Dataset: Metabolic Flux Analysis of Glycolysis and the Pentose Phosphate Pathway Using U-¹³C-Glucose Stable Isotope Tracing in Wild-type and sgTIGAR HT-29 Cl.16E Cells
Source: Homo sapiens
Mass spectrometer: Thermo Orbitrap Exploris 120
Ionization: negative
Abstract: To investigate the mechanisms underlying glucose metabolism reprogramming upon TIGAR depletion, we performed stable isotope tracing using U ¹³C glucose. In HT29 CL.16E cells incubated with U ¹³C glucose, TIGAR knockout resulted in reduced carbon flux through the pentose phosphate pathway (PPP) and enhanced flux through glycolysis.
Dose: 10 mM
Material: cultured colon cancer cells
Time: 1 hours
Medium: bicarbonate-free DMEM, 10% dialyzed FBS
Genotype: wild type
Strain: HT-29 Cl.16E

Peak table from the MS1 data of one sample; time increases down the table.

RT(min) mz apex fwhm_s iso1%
4.05 231.0025 1.0e6 3 9
4.05 114.0561 5.8e5 3 -
4.05 442.1565 2.0e5 2 -
4.05 112.0404 1.9e5 4 -
4.05 149.0456 1.9e6 2 7
4.05 188.0096 1.2e6 2 -
4.05 228.0280 5.3e5 4 -
4.05 116.0717 3.9e5 5 -
4.05 182.0571 3.8e5 3 13
4.05 112.9225 3.5e5 6 -
4.05 463.0714 2.1e5 2 -
4.05 365.0941 2.0e5 3 -
4.06 112.9856 1.3e6 2 -
4.06 190.0066 3.4e5 4 -
4.06 131.0350 2.9e5 3 -
4.06 288.0701 1.1e6 3 12
4.06 173.0932 4.6e5 4 9
4.06 134.0473 3.8e5 6 -
4.06 71.0139 2.8e5 5 -
4.06 124.0074 2.7e5 1 -
4.06 84.0455 2.1e5 3 -
4.06 188.0097 1.0e6 2 -
4.07 139.0433 1.4e6 2 -
4.07 146.9660 6.5e5 3 -
4.07 168.9894 6.6e5 4 -
4.08 119.9470 2.2e5 3 -
4.09 88.0404 1.7e6 1 -
4.09 146.9660 8.8e5 1 -
4.09 293.0490 5.1e5 2 -
4.09 79.9573 2.3e5 1 -
4.09 208.9849 1.4e6 1 -
4.09 293.0216 2.2e5 2 -
4.09 181.9659 2.2e5 1 -
4.10 224.9589 3.2e5 2 -
4.10 347.0750 2.5e5 2 -
4.10 298.0004 2.1e5 2 -
4.10 217.9524 2.6e5 2 -
4.11 139.0433 1.7e6 2 -
4.11 112.9856 1.3e6 3 -
4.11 117.0194 1.1e6 2 -
4.11 300.0395 4.2e5 2 -
4.11 293.0328 4.1e5 2 -
4.11 433.9745 2.3e5 1 -
4.11 580.9713 3.8e5 1 -
4.11 249.0220 2.7e5 1 -
4.11 587.0259 2.5e5 1 -
4.11 158.9391 2.5e5 2 -
4.11 727.9673 1.9e5 1 -
4.11 436.1131 1.2e6 1 13
4.11 418.0007 7.9e5 1 -
4.11 424.0555 7.1e5 1 -
4.11 564.9974 6.0e5 1 -
4.11 571.0521 4.9e5 1 -
4.11 286.0399 4.0e5 1 -
4.11 442.1334 2.2e5 1 -
4.12 125.0068 1.5e6 2 -
4.12 241.0920 1.4e6 1 -
4.12 259.0484 9.4e5 1 -
4.12 85.0043 7.4e5 6 -
4.12 125.0045 7.3e5 2 -
4.12 114.0561 6.9e5 3 -
4.12 259.9824 6.7e5 1 -
4.12 119.0171 6.0e5 1 -
4.12 272.0032 5.9e5 1 -
4.12 430.1103 4.6e5 1 -
4.12 500.0038 4.1e5 1 -
4.12 582.0073 2.9e5 1 -
4.12 152.0442 1.9e5 1 -
4.12 112.0517 1.0e6 4 -
4.12 181.9660 7.8e5 2 -
4.12 506.0586 6.9e5 1 -
4.12 359.0618 6.4e5 1 -
4.12 353.0071 5.9e5 1 -
4.12 676.1197 4.6e5 1 -
4.13 599.0166 2.0e6 1 -
4.13 681.0190 2.0e6 1 -
4.13 851.0800 1.9e6 1 -
4.13 435.0102 1.7e6 1 -
4.13 763.0222 1.7e6 1 -
4.13 845.0253 1.6e6 1 -
4.13 648.0624 1.0e6 1 -
4.13 611.1258 9.3e5 1 -
4.13 693.1291 8.7e5 1 -
4.13 529.1226 7.6e5 1 -
4.13 252.0466 7.1e5 2 -
4.13 143.9915 5.8e5 1 -
4.13 416.0528 1.6e6 2 -
4.13 198.9755 1.4e6 6 -
4.13 744.0648 1.2e6 3 -
4.13 1032.0955 1.1e6 2 -
4.13 283.0288 9.1e5 2 -
4.13 86.6707 5.9e5 1 -
4.14 662.0616 1.9e6 2 -
4.14 1026.0405 1.8e6 1 -
4.14 498.0557 1.6e6 1 -
4.14 127.0013 1.3e6 9 -
4.14 911.0808 1.2e6 2 -
4.14 78.2320 6.5e5 1 -
4.14 580.0589 1.6e6 2 -
4.14 79.5606 1.6e6 1 -
4.14 772.9969 1.6e6 4 -
4.14 993.0835 8.9e5 1 -
4.14 200.9726 7.6e5 1 -
4.15 537.0167 1.9e6 3 -
4.15 282.9756 1.4e6 3 -
4.15 106.7836 1.3e6 1 -
4.15 826.0686 1.0e6 2 -
4.15 937.0028 8.5e5 2 -
4.15 209.0044 6.8e5 2 -
4.15 1043.5515 1.4e6 5 -
4.15 528.9846 1.2e6 5 -
4.16 619.0196 1.9e6 5 -
4.16 455.0134 1.3e6 5 -
4.16 446.9817 1.3e6 3 -
4.16 634.0562 1.1e6 2 -
4.16 308.0308 7.8e5 6 -
4.16 137.7589 6.1e5 2 -
4.16 373.0104 1.6e6 7 -
4.16 882.0520 1.3e6 8 -
4.17 76.2561 8.9e5 3 -
4.17 800.0493 1.7e6 3 -
4.17 178.7609 5.3e5 2 -
4.18 932.5279 1.2e6 9 -
4.18 97.7837 6.6e5 2 -
4.18 1014.5310 1.6e6 2 -
4.18 201.0255 1.1e6 2 -
4.19 813.0151 1.3e6 2 -
4.19 1020.0847 1.3e6 2 -
4.19 1045.0550 1.3e6 1 -
4.19 879.5461 1.2e6 4 -
4.19 854.9998 1.0e6 4 -
4.19 291.0074 1.5e6 14 -
4.19 223.0128 1.3e6 4 -
4.19 606.9308 9.8e5 5 -
4.20 692.9904 8.0e5 3 -
4.20 106.7838 1.8e6 8 -
4.20 472.0371 1.4e6 11 -
4.20 203.0740 1.1e6 9 -
4.20 158.2599 7.3e5 5 -
4.20 124.0016 1.2e6 4 -
4.20 964.0553 1.1e6 4 -
4.20 76.2561 8.1e5 4 -
4.20 269.7456 5.8e5 2 -
4.21 775.0784 1.4e6 3 -
4.21 96.7570 8.6e5 8 -
4.21 783.0262 8.5e5 2 -
4.22 701.0226 1.3e6 8 -
4.22 822.0060 1.3e6 18 -
4.22 88.6722 1.0e6 12 -
4.23 293.0045 1.0e6 2 -
4.23 606.9212 1.0e6 11 -
4.24 962.5513 8.1e5 4 -
4.25 973.5292 1.5e6 10 -
4.25 390.0337 1.3e6 3 -
4.25 891.5262 1.2e6 5 -
4.25 76.2560 8.6e5 2 -
4.25 850.0226 1.0e6 5 -
4.25 977.0203 9.0e5 4 -
4.25 288.0078 7.8e5 2 -
4.25 158.2598 5.5e5 4 -
4.25 97.7837 5.3e5 6 -
4.26 633.0682 1.5e6 2 -
4.26 895.0188 6.3e5 2 -
4.26 1003.5530 1.1e6 2 -
4.26 137.7590 6.2e5 6 -
4.26 402.9995 4.9e5 2 -
4.27 308.0308 7.5e5 2 -
4.28 633.0696 1.5e6 5 -
4.28 198.9755 1.0e6 1 -
4.28 282.9756 6.7e5 2 -
4.28 633.0008 1.3e6 3 -
4.28 961.0148 6.9e5 3 -
4.29 469.0118 1.1e6 3 -
4.29 305.0381 7.8e5 5 -
4.29 964.0552 7.0e5 2 -
4.29 97.6723 1.6e6 2 -
4.29 575.9973 5.3e5 2 -
4.29 96.7570 6.3e5 3 -
4.29 855.0000 5.5e5 2 -
4.30 986.0115 1.7e6 13 -
4.30 904.0087 1.5e6 16 -
4.30 108.0125 1.2e6 2 -
4.30 600.0306 1.0e6 2 -
4.30 436.0247 8.8e5 2 -
4.30 764.0366 8.2e5 2 -
4.30 209.0044 5.9e5 4 -
4.31 682.0338 8.8e5 3 -
4.31 1045.0550 6.6e5 2 -
4.31 140.9035 4.3e5 6 -
4.31 975.4346 3.8e5 2 -
4.31 813.0153 1.2e6 13 -
4.31 961.0795 6.6e5 3 -
4.32 633.0620 9.9e5 3 -
4.32 106.7838 8.8e5 3 -
4.32 364.9787 7.4e5 4 -
4.32 740.0028 1.1e6 16 -
4.32 850.0231 7.2e5 3 -
4.32 634.0563 6.3e5 4 -
4.32 354.0216 6.1e5 3 -
4.33 492.9903 1.8e6 15 -
4.33 944.5087 7.2e5 6 -
4.33 305.0139 1.3e6 2 -
4.33 427.0186 1.1e6 15 -
4.33 76.2561 5.6e5 3 -
4.34 305.0345 1.7e6 4 -
4.34 410.9872 1.7e6 18 -
4.34 485.0031 1.1e6 17 -
4.34 387.0126 9.8e5 3 -
4.34 223.0277 9.2e5 2 -
4.34 591.0243 8.8e5 7 -
4.34 974.0307 8.0e5 2 -
4.34 263.0124 6.4e5 9 -
4.34 306.0207 5.5e5 4 -
4.34 732.0157 5.4e5 9 -
4.34 387.0538 3.7e5 2 -
4.34 387.0426 1.4e6 3 -
4.34 985.5097 1.0e6 4 -
4.34 800.0498 6.4e5 3 -
4.34 241.0929 5.0e5 5 -
4.34 365.0315 5.0e5 7 -
4.34 905.0109 4.6e5 4 -
4.34 91.0504 3.9e5 7 -
4.34 554.0069 6.5e5 5 -
4.35 731.0122 1.8e6 15 -
4.35 509.0216 1.8e6 12 -
4.35 447.0348 8.6e5 8 -
4.35 944.0069 1.2e6 5 -
4.35 328.9844 5.1e5 10 -
4.35 282.9757 4.8e5 2 -
4.36 143.9914 1.2e6 4 -
4.36 780.0009 6.3e5 5 -
4.36 977.0211 5.2e5 3 -
4.36 903.5069 4.9e5 6 -
4.36 223.0128 7.2e5 4 -
4.36 403.0000 7.0e5 9 -
4.37 364.9787 3.0e5 4 -
4.37 135.0299 4.4e5 3 -
4.37 130.0874 3.8e5 5 -
4.37 528.9847 2.8e5 3 -
4.37 88.6722 2.1e5 3 -
4.38 423.1119 1.0e6 3 -
4.38 945.0094 3.5e5 4 -
4.38 862.0036 1.3e6 2 -
4.38 529.0381 2.6e5 2 -
4.38 100.3347 2.3e5 4 -
4.39 345.0154 1.4e6 8 -
4.39 112.0517 6.2e5 3 -
4.39 328.0449 4.7e5 5 -
4.39 987.0131 4.5e5 4 -
4.39 116.0717 3.8e5 11 -
4.39 741.0045 2.7e5 2 -
4.39 248.0375 2.2e5 3 -
4.39 168.9894 5.4e5 4 -
4.39 149.0455 3.5e5 2 -
4.39 100.0404 3.4e5 4 -
4.39 823.0078 3.0e5 5 -
4.39 1015.0326 3.0e5 2 -
4.40 996.9891 4.9e5 4 -
4.40 231.0487 2.7e5 2 -
4.40 492.0510 1.2e6 6 20
4.40 914.9863 6.3e5 6 -
4.40 568.0097 4.3e5 2 -
4.40 179.0561 3.9e5 4 -
4.40 792.4832 3.6e5 6 -
4.40 673.0279 2.8e5 5 -
4.40 840.9704 2.6e5 2 -
4.41 141.0135 1.5e6 3 -
4.41 574.0539 1.2e6 6 -
4.41 1038.4924 2.8e5 2 -
4.41 249.0163 5.2e5 9 -
4.41 709.9784 4.4e5 7 -
4.41 223.0272 4.1e5 1 -
4.41 166.0345 2.1e5 4 -
4.41 886.4669 2.1e5 2 -
4.41 611.0723 2.0e5 2 -
4.42 997.4909 3.1e5 3 -
4.42 305.0789 2.8e5 4 -
4.42 656.0571 1.0e6 6 29
4.42 410.0479 9.7e5 6 -
4.42 1008.9695 8.7e5 6 -
4.42 305.0125 4.1e5 5 -
4.42 902.0663 4.0e5 6 -
4.42 212.0541 2.3e5 6 -
4.42 800.0491 2.2e5 2 -
4.43 201.0255 1.1e6 10 -
4.43 820.0634 6.1e5 5 30
4.43 955.9877 6.1e5 4 -
4.43 305.0348 4.7e5 4 -
4.43 968.4700 2.4e5 4 -
4.43 738.0603 8.0e5 6 -
4.43 99.0063 5.9e5 6 -
4.43 915.4873 4.2e5 5 -
4.43 854.9993 2.5e5 2 -
4.43 697.9976 2.4e5 3 -
4.43 881.9717 2.1e5 5 -
4.43 832.9833 7.7e5 6 -
4.43 873.9845 6.3e5 7 -
4.44 718.0130 4.2e5 4 -
4.44 693.0759 2.0e5 5 -
4.44 741.0044 2.0e5 4 -
4.44 967.9676 3.6e5 6 -
4.44 1000.9825 3.3e5 5 -
4.44 927.4676 2.0e5 4 88
4.44 1009.9721 1.9e5 5 -
4.45 750.9801 5.7e5 6 51
4.45 918.9798 3.2e5 8 -
4.45 800.0155 2.1e5 4 -
4.46 783.0256 2.1e5 5 -
4.46 926.9667 8.2e5 6 -
4.46 791.9818 7.4e5 7 -
4.46 89.0244 6.8e5 7 -
4.46 307.9976 5.8e5 12 -
4.46 833.4847 3.1e5 5 -
4.46 938.9473 2.4e5 4 85
4.47 143.9914 1.6e6 6 -
4.47 217.0030 4.6e5 11 -
4.47 636.0097 4.5e5 9 -
4.47 836.9762 3.4e5 7 -
4.47 200.0540 1.6e6 2 -
4.47 799.9684 2.4e5 5 -
4.47 335.1477 2.3e5 5 -
4.47 845.4656 2.1e5 2 70
4.48 844.9635 5.8e5 6 26
4.48 885.9652 4.7e5 7 -
4.48 130.0874 4.0e5 23 -
4.48 672.9705 3.3e5 5 -
4.48 979.9488 2.7e5 5 -
4.48 668.9772 2.5e5 4 -
4.48 897.9459 2.3e5 5 -
4.48 203.0232 2.1e5 7 -
4.48 680.9577 2.0e5 5 -
4.48 390.0006 6.2e5 6 -
4.48 225.9945 5.9e5 12 -
4.48 472.0037 4.6e5 7 -
4.48 729.9752 2.0e5 2 -
4.48 143.9914 1.7e6 2 -
4.48 778.9921 2.8e5 8 -
4.48 1032.9310 2.2e5 4 -
4.48 243.0486 2.0e5 2 -
4.49 201.0255 1.3e6 4 -
4.49 195.0510 1.0e6 1 -
4.49 141.0208 5.2e5 4 -
4.49 762.9607 3.2e5 7 -
4.49 696.9887 2.8e5 7 -
4.49 614.9859 2.2e5 6 -
4.49 721.9587 2.0e5 4 -
4.49 803.9623 3.4e5 6 -
4.49 443.1407 1.9e5 3 -
4.50 200.0541 1.5e6 3 -
4.50 119.0170 9.6e5 3 -
4.50 114.0561 3.9e5 37 -
4.50 754.9734 3.4e5 7 -
4.50 161.0456 2.8e5 7 -
4.51 812.0523 2.0e5 2 -
4.51 154.0622 9.3e5 1 -
4.51 648.0462 8.9e5 2 22
4.51 730.0494 5.2e5 2 27
4.51 918.0165 2.3e5 2 29
4.51 235.9736 2.0e5 8 -
4.52 402.0370 2.0e6 2 9
4.52 484.0401 1.4e6 2 15
4.52 566.0432 1.1e6 2 19
4.52 159.0023 7.2e5 1 -
4.52 76.0312 6.8e5 1 -
4.52 754.0106 5.1e5 2 22
4.52 672.0075 4.7e5 2 22
4.52 836.0137 3.8e5 2 26
4.52 334.0497 2.3e5 3 -
4.52 320.0340 1.9e6 2 8
4.52 165.0404 1.2e6 2 -
4.52 238.0309 1.0e6 3 6
4.52 590.0044 2.9e5 2 -
4.52 745.0600 2.7e5 2 -
4.52 416.0528 2.5e5 3 -
4.53 185.0543 1.1e6 1 7
4.53 261.0527 6.1e5 2 -
4.53 127.0513 5.1e5 1 -
4.53 663.0571 4.0e5 2 21
4.53 769.0215 2.6e5 2 -
4.53 119.0170 1.4e6 2 -
4.53 146.9660 1.2e6 2 -
4.53 417.0480 5.4e5 2 -
4.53 499.0510 5.2e5 2 13
4.53 581.0540 5.1e5 2 19
4.53 335.0450 4.7e5 2 16
4.53 134.0473 4.3e5 34 -
4.53 687.0181 2.6e5 2 -
4.53 678.0680 2.5e5 2 -
4.53 222.0303 2.2e5 2 -
4.53 215.0649 1.7e6 2 9
4.53 221.0307 1.7e6 2 7
4.53 130.0510 3.6e5 7 -
4.53 83.0251 3.1e5 4 -
4.53 229.0806 2.9e5 2 -
4.53 85.0295 2.7e5 2 -
4.53 292.0650 2.3e5 2 -
4.53 342.0572 2.3e5 1 -
4.53 253.0418 2.3e5 2 -
4.53 702.0294 2.0e5 2 -
4.53 596.0648 1.9e5 1 -
